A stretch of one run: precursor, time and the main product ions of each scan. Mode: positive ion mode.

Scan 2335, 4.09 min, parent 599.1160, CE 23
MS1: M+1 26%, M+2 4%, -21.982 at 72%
mass = [599.1156,538.1511,339.2894,184.0735,98.8533,200.1054,520.9451,223.2816,90.0948,214.8778,254.9851]
relInt = [100,2,1,1,1,1,1,1,1,1,1]

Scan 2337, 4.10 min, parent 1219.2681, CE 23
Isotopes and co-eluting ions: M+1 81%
mass = [1219.2683,791.1563,983.1939,928.1245,984.2064,917.7723,232.8369,774.5714,172.8958,338.3178,157.0244,1029.0110]
relInt = [100,8,4,2,2,2,2,2,2,2,2,2]

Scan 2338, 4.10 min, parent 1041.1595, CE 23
mass = [983.2000,791.1600,984.2012,202.0890]
relInt = [100,10,5,5]

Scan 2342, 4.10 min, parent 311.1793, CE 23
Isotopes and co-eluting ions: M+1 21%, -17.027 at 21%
mass = [107.0489,79.0445,91.0541,289.0330,89.0130]
relInt = [100,91,91,86,76]

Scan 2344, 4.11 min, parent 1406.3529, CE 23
mass = [1389.3279,791.1592,193.0496,813.2036,385.0923,577.1348,1390.3386,983.2063,792.1581,621.1647,769.1774,984.1951,1345.2834,1157.8765,429.1181,355.8464]
relInt = [100,20,14,12,10,10,10,8,8,7,6,6,5,4,4,4]

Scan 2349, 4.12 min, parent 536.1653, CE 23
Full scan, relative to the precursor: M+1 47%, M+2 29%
mass = [299.0617,281.0515,415.0371,503.1098,418.3491,77.9889,412.4201,82.9706,154.9553,123.0950,69.0932,477.7931,74.0491]
relInt = [100,45,45,39,28,26,26,26,25,25,24,24,21]

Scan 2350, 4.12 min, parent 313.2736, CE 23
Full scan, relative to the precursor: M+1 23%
mass = [313.2740,299.0610,56.0024,78.9931,128.0379,84.9398]
relInt = [100,27,14,14,13,13]

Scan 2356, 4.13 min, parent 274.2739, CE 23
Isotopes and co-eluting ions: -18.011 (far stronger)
mass = [274.2740,67.9597]
relInt = [100,4]

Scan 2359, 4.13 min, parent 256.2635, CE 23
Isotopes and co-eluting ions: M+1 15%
mass = [256.2632]
relInt = [100]

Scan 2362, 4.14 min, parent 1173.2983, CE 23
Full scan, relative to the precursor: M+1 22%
mass = [1156.2684,193.0500,1155.2715,579.1403,578.1392,386.0961,791.1579,577.1371,385.0903,983.2021,984.2104,792.1633,580.1430]
relInt = [100,11,10,10,9,9,8,6,6,6,5,4,4]

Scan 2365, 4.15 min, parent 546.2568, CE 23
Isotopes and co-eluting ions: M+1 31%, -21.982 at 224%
mass = [546.2560,184.0731,167.9797,185.0767,485.2034,207.9981,185.9901,186.0775,529.3730,138.1369,472.2061,110.1248,129.1525,305.2625,238.8314,235.1363]
relInt = [100,10,3,3,2,2,1,1,1,1,1,1,1,1,1,1]

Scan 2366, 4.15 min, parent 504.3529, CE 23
mass = [363.2802,445.2334,167.0553,361.2730,416.0370,58.9570,302.9875,87.0567,77.1000,63.0038]
relInt = [100,63,33,29,25,22,21,20,19,19]

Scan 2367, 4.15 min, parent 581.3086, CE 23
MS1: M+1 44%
mass = [339.2897,155.0107,184.0735,265.2522,517.9711,194.1644,268.0849,235.8377,444.2981,578.3034,151.8261]
relInt = [100,49,49,24,18,17,17,16,16,16,16]

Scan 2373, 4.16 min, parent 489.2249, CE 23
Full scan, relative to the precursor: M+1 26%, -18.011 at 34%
mass = [489.2245,202.0890,184.0740,279.8904,275.0244,202.0367,463.4984,118.1070]
relInt = [100,8,6,5,5,5,4,4]

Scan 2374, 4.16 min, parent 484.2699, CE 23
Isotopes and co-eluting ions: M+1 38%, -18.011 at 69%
mass = [484.2757,467.3570,401.6837,63.9980,480.5261,393.1506,188.7867,56.9587,207.1410,103.9003]
relInt = [100,26,23,22,21,19,19,19,17,17]

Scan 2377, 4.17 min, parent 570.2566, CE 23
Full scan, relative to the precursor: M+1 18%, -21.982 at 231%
mass = [570.2563,184.0732,509.2040,167.9799,496.2078,339.7927,257.3039,418.2316,177.1111,63.9379]
relInt = [100,16,5,2,1,1,1,1,1,1]

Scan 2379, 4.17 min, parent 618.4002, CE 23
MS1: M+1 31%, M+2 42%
mass = [184.0737,557.2720,391.8853,224.7611,268.8474,352.1702,90.9826]
relInt = [100,29,29,27,27,26,25]

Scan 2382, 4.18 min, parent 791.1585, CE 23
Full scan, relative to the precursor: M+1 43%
mass = [791.1575]
relInt = [100]

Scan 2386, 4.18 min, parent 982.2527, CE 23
mass = [965.2307,964.2264,193.0493,385.0922,387.0980,146.1088,152.0505,417.9891,394.2612]
relInt = [100,23,13,8,7,6,6,6,5]

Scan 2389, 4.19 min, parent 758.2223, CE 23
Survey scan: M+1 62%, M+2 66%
mass = [299.0617,429.0884,503.1073,415.0366,359.0284,355.0703,281.0508,239.0948,341.0190,221.0844,149.0451,167.0556,225.0428,758.2241,295.1048,475.0042,208.9570,435.1953,283.8710,196.8788]
relInt = [100,64,51,39,39,39,34,22,16,13,12,12,12,9,8,6,5,5,4,4]

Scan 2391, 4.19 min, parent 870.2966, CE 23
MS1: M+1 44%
mass = [102.1277,203.0852,574.8951,308.6931]
relInt = [100,44,8,8]

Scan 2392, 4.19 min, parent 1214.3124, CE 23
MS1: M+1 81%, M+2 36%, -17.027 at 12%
mass = [1197.2855,621.1589,193.0496,577.1315,1198.2864,385.0927,983.2024,429.1183,1153.2639]
relInt = [100,14,11,9,8,8,7,7,5]

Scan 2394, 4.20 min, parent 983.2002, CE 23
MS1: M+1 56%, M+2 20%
mass = [983.2006]
relInt = [100]

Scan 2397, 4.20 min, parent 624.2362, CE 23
mass = [184.0732,563.1460,532.5826,295.1020,199.0219,586.2219,566.9255,321.1393,300.3060]
relInt = [100,20,18,17,17,16,16,16,15]

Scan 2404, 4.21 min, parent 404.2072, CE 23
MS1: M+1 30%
mass = [88.0119,129.9209,311.0800,107.9116,391.4282,276.0760,142.9842]
relInt = [100,95,94,91,85,82,81]

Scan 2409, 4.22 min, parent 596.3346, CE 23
mass = [184.0733,596.3351,579.1409,206.0572]
relInt = [100,11,9,7]

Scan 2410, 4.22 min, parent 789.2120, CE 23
mass = [772.1862,193.0504,771.1839,194.0530,218.7897,397.7508,546.4913,142.9187,108.1305]
relInt = [100,15,11,11,7,6,6,6,5]

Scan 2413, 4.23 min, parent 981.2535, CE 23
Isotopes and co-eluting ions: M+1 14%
mass = [964.2275,963.2255,193.0495,385.0918,386.0952,387.0974,194.0536]
relInt = [100,18,13,12,11,9,7]

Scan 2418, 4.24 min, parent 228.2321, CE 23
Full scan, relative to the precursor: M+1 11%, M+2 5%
mass = [228.2321,228.0652]
relInt = [100,1]

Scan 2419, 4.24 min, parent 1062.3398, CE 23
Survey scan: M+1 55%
mass = [983.2081,502.9225,660.0670,628.1978,248.7910]
relInt = [100,88,86,82,76]

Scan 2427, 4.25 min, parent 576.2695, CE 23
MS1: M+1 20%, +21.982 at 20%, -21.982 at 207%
mass = [533.2266,576.2692,435.2502,164.0083,193.0503,487.2223,120.9659,149.0232,413.2683,533.1083,385.0942,302.0871,429.8349,67.0033,250.9298]
relInt = [100,53,41,33,21,11,10,8,6,5,5,5,4,4,4]

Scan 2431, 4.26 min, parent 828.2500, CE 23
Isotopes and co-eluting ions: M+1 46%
mass = [811.2230,193.0497,812.2281,235.0965,577.1343]
relInt = [100,13,5,5,4]

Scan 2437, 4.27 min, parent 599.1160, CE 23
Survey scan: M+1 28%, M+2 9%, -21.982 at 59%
mass = [599.1160,184.0735,538.1475,552.2444,487.2235,553.2485,104.9629,485.2792,466.8114,185.0771,70.1043]
relInt = [100,3,1,1,1,1,1,1,1,1,1]

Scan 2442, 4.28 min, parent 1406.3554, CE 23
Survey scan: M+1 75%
mass = [1389.3292,193.0494,385.0920,813.2016,1390.3248,769.1762,577.1336,621.1591,429.1183]
relInt = [100,13,12,11,9,9,8,6,4]

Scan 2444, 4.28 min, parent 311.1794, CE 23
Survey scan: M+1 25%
mass = [202.0659,311.1813,107.0494,91.0545,186.1013,193.2056,167.0852,129.9197,53.0254]
relInt = [100,98,77,73,60,54,49,49,47]

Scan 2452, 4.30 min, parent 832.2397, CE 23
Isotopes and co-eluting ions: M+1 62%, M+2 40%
mass = [355.0705,815.2073,299.0617,429.0892,239.0957,359.0297,221.0850,415.0372,281.0515,92.9385,341.0202,249.2994,574.6958,195.0865,209.0900]
relInt = [100,26,23,22,18,13,12,11,11,9,9,8,8,8,8]

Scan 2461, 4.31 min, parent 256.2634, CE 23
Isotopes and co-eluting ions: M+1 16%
mass = [256.2632]
relInt = [100]

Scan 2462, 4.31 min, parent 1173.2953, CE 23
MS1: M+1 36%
mass = [1156.2695,193.0495,1155.2637,578.1376,579.1403,385.0921,386.0952,577.1327,580.1428,194.0532]
relInt = [100,13,12,10,9,8,7,5,5,4]

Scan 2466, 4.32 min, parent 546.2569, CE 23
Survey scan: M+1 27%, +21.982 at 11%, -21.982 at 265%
mass = [546.2563,184.0734,485.2047,207.9980,185.0765,167.9794,186.0775]
relInt = [100,21,4,3,2,2,1]

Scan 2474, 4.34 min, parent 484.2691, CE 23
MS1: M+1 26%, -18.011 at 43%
mass = [484.2747,165.9850,212.9336,458.5025,408.3964,108.0727,424.0428]
relInt = [100,17,15,14,14,14,13]

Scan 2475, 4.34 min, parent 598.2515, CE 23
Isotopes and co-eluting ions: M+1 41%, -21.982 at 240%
mass = [598.2510,552.2460,537.1448,184.0734,487.2208,530.2624,562.2220,167.9795,185.0764,300.8861,465.0187,589.5154]
relInt = [100,13,7,7,6,4,2,2,2,2,2,2]

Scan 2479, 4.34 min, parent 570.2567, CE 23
mass = [570.2565,184.0733,509.2037]
relInt = [100,90,4]

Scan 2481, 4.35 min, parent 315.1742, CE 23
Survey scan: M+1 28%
mass = [202.1303,163.1956]
relInt = [100,95]

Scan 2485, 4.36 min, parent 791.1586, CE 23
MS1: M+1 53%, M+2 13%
mass = [791.1575]
relInt = [100]

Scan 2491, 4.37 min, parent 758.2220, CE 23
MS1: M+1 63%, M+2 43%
mass = [299.0618,429.0887,503.1075,355.0699,359.0289,415.0370,281.0511,239.0952,221.0847,149.0449,295.1047,167.0555,758.2233,341.0186,225.0429,300.0658,447.7547,255.1329,87.0437]
relInt = [100,52,46,39,36,36,30,18,18,14,13,12,11,9,7,5,4,4,4]

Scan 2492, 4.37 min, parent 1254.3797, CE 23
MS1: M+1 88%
mass = [983.1983,1175.2472,202.0890,1081.5939,166.0195,974.1757,232.8748,489.9194,611.6575,233.0705,401.3571,656.9242,613.2946,218.7772,385.1794,692.6575]
relInt = [100,89,61,43,43,43,41,41,41,40,39,38,37,36,36,36]

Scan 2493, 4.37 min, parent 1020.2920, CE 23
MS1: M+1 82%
mass = [1003.2673,193.0503,202.0891,355.2060,323.0285,121.0343,994.1520,133.8278,275.0403]
relInt = [100,18,11,7,7,7,6,6,6]

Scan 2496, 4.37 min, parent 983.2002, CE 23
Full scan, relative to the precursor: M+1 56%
mass = [983.2000]
relInt = [100]

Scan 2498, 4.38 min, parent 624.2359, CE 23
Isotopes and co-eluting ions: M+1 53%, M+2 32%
mass = [184.0732,295.1029,202.0658,185.0771,355.8977,591.5494,294.0936,427.3315,174.7965,422.2084,270.7151,117.0129,69.0431]
relInt = [100,15,12,9,7,7,6,6,6,6,6,6,5]

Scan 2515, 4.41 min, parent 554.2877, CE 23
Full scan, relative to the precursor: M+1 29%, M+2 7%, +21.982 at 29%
mass = [413.2685]
relInt = [100]

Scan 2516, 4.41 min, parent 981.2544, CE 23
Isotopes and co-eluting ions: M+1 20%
mass = [964.2265,963.2227,386.0964,385.0930,193.0500,387.0986,194.0528,202.0890]
relInt = [100,21,13,9,8,7,6,5]

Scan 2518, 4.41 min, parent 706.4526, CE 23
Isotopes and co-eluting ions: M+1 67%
mass = [259.1691,184.0735,570.2565,202.0889,105.0700,168.9389,439.9745,628.4205,526.3784,212.2708,157.0161,74.9865,200.2162]
relInt = [100,80,78,68,52,47,46,43,41,41,40,39,38]

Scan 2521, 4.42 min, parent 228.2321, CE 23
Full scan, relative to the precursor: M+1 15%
mass = [228.2319]
relInt = [100]

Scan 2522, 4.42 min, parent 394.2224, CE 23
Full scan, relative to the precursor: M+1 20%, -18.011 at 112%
mass = [386.7175,209.2622,145.0534,145.8632,163.0294,115.8429,118.0215]
relInt = [100,98,94,94,84,82,80]

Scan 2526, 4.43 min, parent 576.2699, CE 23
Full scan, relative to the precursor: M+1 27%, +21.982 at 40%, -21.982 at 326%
mass = [533.2270,576.2679,435.2502,164.0083,487.2208,193.0500,120.9663,413.2683,149.0231,518.3192]
relInt = [100,58,43,30,14,7,6,6,5,4]

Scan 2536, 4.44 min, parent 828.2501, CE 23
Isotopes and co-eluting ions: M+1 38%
mass = [811.2233,193.0500,235.0974,202.0889,149.0238]
relInt = [100,14,6,6,4]

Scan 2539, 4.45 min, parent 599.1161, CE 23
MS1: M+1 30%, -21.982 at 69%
mass = [599.1157,184.0733,488.2261,487.2219,553.2465,167.9793,552.2457,538.1521,185.0767,292.0117,582.4056,128.0995,503.0398,100.9568,124.1355,132.0911]
relInt = [100,26,4,3,3,3,2,2,2,2,2,2,2,2,1,1]

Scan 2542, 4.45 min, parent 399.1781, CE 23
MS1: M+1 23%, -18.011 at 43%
mass = [399.1776,296.2946,134.1177,380.3529,203.1225,264.0305,326.2615,199.0727]
relInt = [100,13,2,2,1,1,1,1]

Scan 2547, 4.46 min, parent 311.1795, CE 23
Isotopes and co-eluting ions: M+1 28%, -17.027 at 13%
mass = [311.1797,91.0543,105.0699,202.0657,52.0559,220.0728,242.7549,81.0963,185.9140,142.1535]
relInt = [100,84,69,66,34,34,34,31,31,30]

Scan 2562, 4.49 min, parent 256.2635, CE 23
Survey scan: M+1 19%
mass = [256.2632]
relInt = [100]

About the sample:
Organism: Homo sapiens
Mass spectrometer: Thermo Orbitrap Exploris 240
Material: cultured fibroblast cells
Treatment: mock infection
Strain: HFF-hTERT fibroblasts
Time: 24 hours post infection
Sample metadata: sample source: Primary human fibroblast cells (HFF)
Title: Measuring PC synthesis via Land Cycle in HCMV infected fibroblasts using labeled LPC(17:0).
